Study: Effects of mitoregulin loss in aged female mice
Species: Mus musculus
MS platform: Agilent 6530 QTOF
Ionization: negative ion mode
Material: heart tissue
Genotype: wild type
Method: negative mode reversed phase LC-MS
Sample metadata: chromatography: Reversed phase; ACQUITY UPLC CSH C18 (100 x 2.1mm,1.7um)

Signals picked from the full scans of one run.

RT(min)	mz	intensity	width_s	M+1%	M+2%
9.76	818.6	3.5e2	4	-	-
9.81	758.6	3.9e2	4	-	-
9.81	822.6	3.9e2	6	-	-
9.84	657.6	4.1e2	14	-	-
9.87	877.7	3.7e2	6	-	-
9.94	811.6	3.2e2	4	-	-
9.99	183.0	3.2e2	17	-	-
10.00	723.5	3.2e2	8	-	-
10.01	779.6	3.4e2	12	-	-
10.06	853.6	3.3e2	21	-	-
10.16	644.6	3.8e2	4	-	-
10.18	756.6	4.7e2	7	-	-
10.18	924.6	4.1e2	6	-	-
10.18	836.6	2.4e2	6	-	-
10.19	874.7	4.2e2	5	58	-
10.21	786.5	5.2e2	8	57	-
10.21	885.7	2.7e2	3	-	-
10.22	491.4	4.6e2	60	-	-
10.28	722.6	4.4e2	4	-	-
10.32	758.6	2.9e2	5	-	-
10.38	1100.8	5.1e2	6	64	-
10.38	810.5	4.5e2	4	-	-
10.39	691.5	5.3e2	6	-	-
10.39	786.5	5.2e2	8	-	-
10.39	833.6	5.0e2	14	-	-
10.39	734.5	4.7e2	4	-	-
10.39	527.4	4.3e2	20	-	-
10.39	652.6	2.5e2	6	-	-
10.41	932.5	5.1e2	4	65	-
10.41	858.5	4.1e2	14	-	-
10.41	100.9	3.3e2	8	-	-
10.42	1026.8	3.9e2	4	-	-
10.44	312.1	4.8e2	5	-	-
10.44	405.3	4.2e2	4	-	-
10.44	325.2	3.6e2	8	-	-
10.44	181.1	3.6e2	4	-	-
10.44	664.6	2.9e2	7	-	-
10.45	654.6	2.8e2	6	-	-
10.46	311.2	4.0e2	9	-	-
10.50	688.6	3.6e2	3	-	-
10.50	715.6	3.2e2	3	-	-
10.51	736.6	3.1e2	5	-	-
10.53	745.6	4.2e2	6	-	-
10.53	829.6	3.4e2	8	-	-
10.54	768.5	3.4e2	11	-	-
10.56	836.6	4.6e2	12	-	-
10.56	765.5	3.1e2	4	-	-
10.58	1052.8	3.8e2	4	-	-
10.59	650.6	5.3e2	9	-	-
10.64	1057.7	3.9e2	6	-	-
10.67	711.6	3.0e2	4	-	-
10.67	609.6	2.5e2	8	-	-
10.70	761.6	3.9e2	8	-	-
10.80	316.7	3.8e2	48	-	-
10.80	720.5	3.0e2	11	-	-
10.85	183.0	3.0e2	6	-	-
10.86	881.6	2.8e2	4	-	-
10.88	815.5	3.5e2	4	-	-
11.01	586.3	3.6e2	59	-	-
11.03	751.5	4.3e2	5	-	-
11.04	1010.7	4.5e2	7	-	-
11.06	890.7	3.8e2	6	-	-
11.06	876.6	3.1e2	9	-	-
11.08	887.7	5.1e2	6	64	-
11.08	1028.8	4.3e2	6	-	-
11.08	832.6	3.6e2	23	-	-
11.08	773.5	2.9e2	6	-	-
11.09	379.3	3.6e2	8	-	-
11.09	828.6	3.5e2	6	-	-
11.09	874.6	2.9e2	11	-	-
11.09	858.5	2.5e2	5	-	-
11.11	211.9	4.4e2	7	-	-
11.11	147.0	3.7e2	7	-	-
11.11	831.6	2.8e2	6	-	-
11.19	491.4	4.8e2	60	-	-
11.21	765.5	4.2e2	5	-	-
11.23	691.5	3.4e2	11	-	-
11.25	803.6	4.1e2	7	-	-
11.29	828.6	4.0e2	6	-	-
11.29	720.6	3.5e2	6	-	-
11.29	808.6	3.0e2	4	-	-
11.37	678.6	3.5e2	11	-	-
11.42	316.7	2.8e2	12	-	-
11.42	876.6	2.5e2	5	-	-
11.43	775.5	3.6e2	20	-	-
11.44	792.6	3.4e2	3	-	-
11.53	1517.9	3.0e2	4	-	-
11.54	1493.9	4.5e2	6	89	-
11.57	443.2	4.5e2	63	-	-
11.59	761.7	4.8e2	3	-	-
11.73	789.5	2.6e2	6	-	-
11.75	1570.0	2.9e2	5	-	-
11.79	777.5	2.8e2	6	-	-
11.83	830.6	2.7e2	14	-	-
11.86	775.5	3.2e2	4	-	-
11.94	586.3	4.4e2	43	-	-
11.99	587.3	2.7e2	10	-	-
12.01	680.7	4.5e2	6	-	-
12.01	748.7	3.3e2	4	-	-
12.04	760.5	4.0e2	8	-	-
